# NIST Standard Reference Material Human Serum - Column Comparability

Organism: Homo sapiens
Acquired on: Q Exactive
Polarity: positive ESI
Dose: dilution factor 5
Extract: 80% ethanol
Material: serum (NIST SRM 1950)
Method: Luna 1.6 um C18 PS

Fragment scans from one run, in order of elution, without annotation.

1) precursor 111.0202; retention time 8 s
strong (>30%): 97.0095 88.0231 88.0043 87.0041 79.0180
medium (5-30%): 106.0148 98.0072 96.0093 89.0019 56.9652
weak (<5%): 77.0130 70.0128

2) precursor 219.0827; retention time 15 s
strong (>30%): 219.0830 177.0611 159.0506
medium (5-30%): 86.9931 62.9821
weak (<5%): 202.0561 160.0549 82.9450

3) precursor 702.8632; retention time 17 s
strong (>30%): 226.9515 158.9640 90.9766
medium (5-30%): 430.9130 362.9263 296.0081 294.9381 191.0402 160.0343

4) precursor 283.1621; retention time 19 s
strong (>30%): 166.0838 140.0681
medium (5-30%): 283.1623 176.9691
weak (<5%): 177.9671 177.0070 167.0873 162.9912 158.9963 146.0270 122.0268 120.0654 85.0284 73.0287

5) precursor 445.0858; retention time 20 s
strong (>30%): 219.0175 177.0070 158.9964
medium (5-30%): 339.0610 288.9854 283.0330 279.0378 265.0227 223.0124 205.0023 162.9913 144.9809 116.9859 98.9750 80.9482
weak (<5%): 220.0213 203.0528 134.9962

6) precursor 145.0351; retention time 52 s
strong (>30%): 122.0191 102.9702 84.9597
medium (5-30%): 121.9661 120.9807 118.9673 97.0075
weak (<5%): 145.0349 138.9912 116.9720 62.9294 56.9652

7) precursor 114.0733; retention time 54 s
strong (>30%): 91.0573
medium (5-30%): 90.9476 73.0470 72.9373 55.9348
weak (<5%): 114.0732 93.0366 92.0566

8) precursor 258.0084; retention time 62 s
strong (>30%): 225.8861 218.9975 207.8752 131.0728
medium (5-30%): 255.0189 250.9879 237.0078 235.9127 235.8704 234.9918 218.0140 216.9816 203.0030 158.0837 130.0651 71.9294 55.9348
weak (<5%): 217.9906

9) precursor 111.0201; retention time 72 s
strong (>30%): 97.0095 88.0231 88.0042 87.0040 79.0180
medium (5-30%): 106.0147 98.0071 96.0092 89.0019 56.9652
weak (<5%): 90.9476 70.0127 57.9352

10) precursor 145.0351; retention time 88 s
strong (>30%): 122.0191 102.9702 84.9597
medium (5-30%): 121.9660 120.9807 118.9673 97.0075
weak (<5%): 138.9912 116.9722 85.9632 62.9294 56.9653

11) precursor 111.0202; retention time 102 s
strong (>30%): 97.0095 88.0231 88.0043 87.0041 79.0180
medium (5-30%): 106.0148 98.0072 96.0093 89.0019 56.9652
weak (<5%): 77.0130 70.0127

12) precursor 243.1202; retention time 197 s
strong (>30%): 243.1201 220.9060
medium (5-30%): 238.9168 210.9218 205.9930 192.9113 187.9818
weak (<5%): 202.8952

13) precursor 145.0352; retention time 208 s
strong (>30%): 122.0192 84.9598
medium (5-30%): 121.9661 120.9808 102.9702 97.0076
weak (<5%): 145.0352 118.9674 116.9719 90.0197 62.9294 56.9652

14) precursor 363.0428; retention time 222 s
strong (>30%): 363.0431 353.0591
medium (5-30%): 335.0475 226.0511 208.0392
weak (<5%): 354.0619 317.8641 317.0368 289.0960 237.9066 198.0545 156.8478 91.9272 84.9597

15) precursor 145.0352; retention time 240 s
strong (>30%): 122.0192 121.9661 84.9598
medium (5-30%): 120.9809 118.9673 102.9702 97.0076 62.9295
weak (<5%): 145.0349 138.9911 116.9717 103.9553 90.0195 81.0144 56.9652

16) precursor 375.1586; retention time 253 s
strong (>30%): 375.1588 176.0818
medium (5-30%): 177.0856 149.0540 148.0506
weak (<5%): 148.0870

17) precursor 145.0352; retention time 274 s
strong (>30%): 122.0192 121.9661 84.9598
medium (5-30%): 120.9808 102.9702 97.0076 90.0195 62.9294
weak (<5%): 145.0351 138.9913 118.9672 116.9718 103.9555 81.0144 56.9653

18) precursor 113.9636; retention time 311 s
strong (>30%): 99.0060 90.9477 90.0007 80.0345 72.9374 71.0294
medium (5-30%): 113.9638 108.9583 100.0058 91.0573 91.0008 83.0606 55.9349
weak (<5%): 108.0112 100.0241 96.0807 71.9405 62.0242

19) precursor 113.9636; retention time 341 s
strong (>30%): 99.0060 90.9477 80.0345 72.9373 71.0294
medium (5-30%): 113.9636 108.9583 100.0059 91.0574 91.0008 90.0007 83.0604 55.9349
weak (<5%): 108.0113 100.0241 96.0807 91.9996 62.0242

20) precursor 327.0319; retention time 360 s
strong (>30%): 281.0002 262.9894 224.0221 206.0112 199.0276 182.9951
medium (5-30%): 304.0159 286.0014 261.8936 244.9794 225.0249 214.9856 207.0155 201.0052 181.0173 178.0162 155.0003 116.9720

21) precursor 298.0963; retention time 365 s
strong (>30%): 131.9742 113.9637
medium (5-30%): 275.0814 257.0706 146.9612 128.9508 90.9476 72.9374 55.9348
weak (<5%): 251.9221 250.9396 232.9279 230.0228 167.9751 151.9766 108.9580 84.9597 80.9136

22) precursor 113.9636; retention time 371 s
strong (>30%): 80.0345 71.0293
medium (5-30%): 108.9582 100.0058 99.0060 91.0007 90.9477 90.0007 83.0604 72.9374 55.9349
weak (<5%): 113.9635 100.0241 91.9994 91.0574 62.0241

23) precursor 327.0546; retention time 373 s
strong (>30%): 272.0131 184.0881
medium (5-30%): 323.8290 286.0282 271.0069 263.8903 263.8653 261.8956 228.9937 227.0167 186.1033 185.0945 107.8739 79.0415

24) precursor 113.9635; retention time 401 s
strong (>30%): 80.0345 71.0293
medium (5-30%): 100.0058 99.0060 91.0008 90.9476 90.0007 83.0604 72.9373
weak (<5%): 113.9636 109.0109 108.9582 100.0243 91.9994 91.0572 62.0241 59.0608 55.9349

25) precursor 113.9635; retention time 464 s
strong (>30%): 80.0345 71.0293
medium (5-30%): 100.0059 99.0059 91.0009 90.0007 83.0604 72.9374
weak (<5%): 100.0241 91.9996 91.0573 90.9478 62.0242 59.0607

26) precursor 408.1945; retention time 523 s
strong (>30%): 335.1657 184.0734
medium (5-30%): 336.1686 334.1595 333.1501 264.2683 220.9349 90.9765
weak (<5%): 390.0533 235.7904 110.9105 97.9973 94.1261 86.0962 85.1010 67.9407 66.0316

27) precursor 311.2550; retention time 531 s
strong (>30%): 311.2552
medium (5-30%): 90.9766
weak (<5%): 244.0066 193.0129 184.8881 159.0682 50.9266

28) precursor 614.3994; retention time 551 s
strong (>30%): 334.1580
medium (5-30%): 335.1635 333.1531 332.1423 314.2304 291.1061 278.0964 277.0876 256.0739 196.1822 195.9056 151.9977 55.9348
weak (<5%): 202.0444 190.9888 83.0783 69.9742

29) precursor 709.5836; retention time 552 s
strong (>30%): 650.5051 526.5169 496.5050 86.0964
medium (5-30%): 709.5802 647.0350 527.5200 502.4958 260.2110 204.1123 184.0733 115.1177 64.9787

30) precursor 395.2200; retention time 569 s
strong (>30%): 349.1880 331.1774 313.1656 189.0052 187.0265 177.0057 174.9898 173.0110 116.9717
medium (5-30%): 367.1995 209.0831 203.0208 191.0212 185.0108 158.9951 157.0159 145.0159 116.9844

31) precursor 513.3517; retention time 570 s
strong (>30%): 513.3525
medium (5-30%): 495.3443 371.2195
weak (<5%): 509.7585 472.8140 469.3578 198.9853 90.9764 89.0597 73.8904 50.9707

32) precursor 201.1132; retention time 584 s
strong (>30%): 201.1143 128.1434
medium (5-30%): 178.9585 177.9792 160.0997 160.0874 147.9627 146.9618 131.9741 128.9508 90.9766 80.9478 57.9979

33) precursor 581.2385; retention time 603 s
strong (>30%): 283.1070 241.0971
medium (5-30%): 299.1379 297.1237 295.1064 284.1100 255.1111 253.0969 226.0734
weak (<5%): 581.2406 463.2131 242.1007 240.0873 229.0971 225.1029 213.1025 96.0814 80.9442

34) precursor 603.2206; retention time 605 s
strong (>30%): 291.1098
medium (5-30%): 559.2287 317.0898 309.1199
weak (<5%): 600.9354 299.8049 295.1050 238.7827 223.0665 77.0925 51.0352

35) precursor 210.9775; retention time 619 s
strong (>30%): 90.9766
medium (5-30%): 194.0645 72.0446
weak (<5%): 193.0804 175.0693 148.0587 140.0538 122.0434

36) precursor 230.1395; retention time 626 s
strong (>30%): 230.1424 165.9623 148.0870 121.9727
medium (5-30%): 213.0655 189.1129 172.0874 150.1879 147.9516 144.9892 137.9677 136.9598 120.9647 119.9570 118.9491 75.0081

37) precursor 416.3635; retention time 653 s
strong (>30%): 416.3662 151.0752
medium (5-30%): 271.0066 205.1209 191.1064 177.0912 152.0788 150.0674 137.9220

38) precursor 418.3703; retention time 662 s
strong (>30%): 418.3718 152.0788 151.0754
medium (5-30%): 192.1100 191.1066 153.0805 150.0675
weak (<5%): 273.2119 233.0319 178.0932 164.0819 133.0496 110.9493 57.0101

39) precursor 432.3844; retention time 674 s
strong (>30%): 432.3844 166.0945 165.0910 164.0831
medium (5-30%): 206.1254 205.1225 192.1105 167.0971 164.1148 57.0703
weak (<5%): 391.8860 277.1401 163.1121 127.1688 85.1014 71.0858 69.9160

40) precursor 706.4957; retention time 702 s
strong (>30%): 663.4542 607.3893 551.3306 495.2661 439.2051 383.1404
medium (5-30%): 593.3123 552.3381
weak (<5%): 57.0704

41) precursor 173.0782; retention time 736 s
strong (>30%): 173.0781
medium (5-30%): 135.9018 115.9058 102.1230 59.0606 52.0283 51.9262

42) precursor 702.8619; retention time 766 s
strong (>30%): 226.9515 158.9641 90.9766
medium (5-30%): 362.9262 294.9385
weak (<5%): 430.9146

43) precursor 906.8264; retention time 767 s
strong (>30%): 226.9514 158.9640 90.9766
medium (5-30%): 430.9132 362.9261
weak (<5%): 498.9018 294.9379

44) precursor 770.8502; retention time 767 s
strong (>30%): 226.9515 158.9640 90.9765
medium (5-30%): 430.9135 362.9262
weak (<5%): 294.9382

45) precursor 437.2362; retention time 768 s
strong (>30%): 437.2355
medium (5-30%): 184.0734
weak (<5%): 360.8042 270.7839 256.1961 214.8964 140.0678 91.9124 90.9770 59.0520 54.0646

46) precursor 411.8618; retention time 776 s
strong (>30%): 90.9766
medium (5-30%): 371.2563 370.7582 370.2552 345.2083 337.2047 319.1941 281.0094 250.9379 232.9282 220.9353 198.9679 184.0737 86.0964
weak (<5%): 164.9946 85.9254 71.9783 68.0222

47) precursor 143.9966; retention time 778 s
strong (>30%): 88.0230 79.0179
medium (5-30%): 121.9660 84.9597 70.0127 56.9652
weak (<5%): 122.0190 102.9701 81.0143 62.9293

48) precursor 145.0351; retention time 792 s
strong (>30%): 122.0191 121.9661 84.9597
medium (5-30%): 120.9808 102.9702 97.0076 90.0196 62.9294
weak (<5%): 145.0350 118.9674 103.9555 98.0964 81.0144 56.9653

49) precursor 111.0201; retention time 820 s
strong (>30%): 97.0095 88.0231 88.0042 87.0040 79.0180 56.9652
medium (5-30%): 106.0147 98.0071 96.0093 89.0019
weak (<5%): 107.0127 88.9523 70.9420 70.0127

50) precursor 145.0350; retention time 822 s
strong (>30%): 122.0191 102.9701 84.9597
medium (5-30%): 121.9659 120.9807 118.9673 97.0075
weak (<5%): 138.9911 116.9721 104.0082 90.9476 85.9632 62.9294 56.9652 55.9348

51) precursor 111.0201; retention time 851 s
strong (>30%): 97.0095 88.0231 88.0042 87.0041 79.0180
medium (5-30%): 106.0147 98.0071 96.0093 89.0019 56.9652
weak (<5%): 107.0125 77.0130 70.0127

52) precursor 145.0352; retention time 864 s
strong (>30%): 122.0192 102.9702 84.9598
medium (5-30%): 121.9662 120.9808 97.0076
weak (<5%): 145.0354 138.9914 118.9675 116.9723 85.9631 62.9293 56.9653

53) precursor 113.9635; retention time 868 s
strong (>30%): 91.0573
medium (5-30%): 108.9583 90.9477 73.0470 72.9374 55.9349
weak (<5%): 113.9636 93.0366 79.0211 71.0293
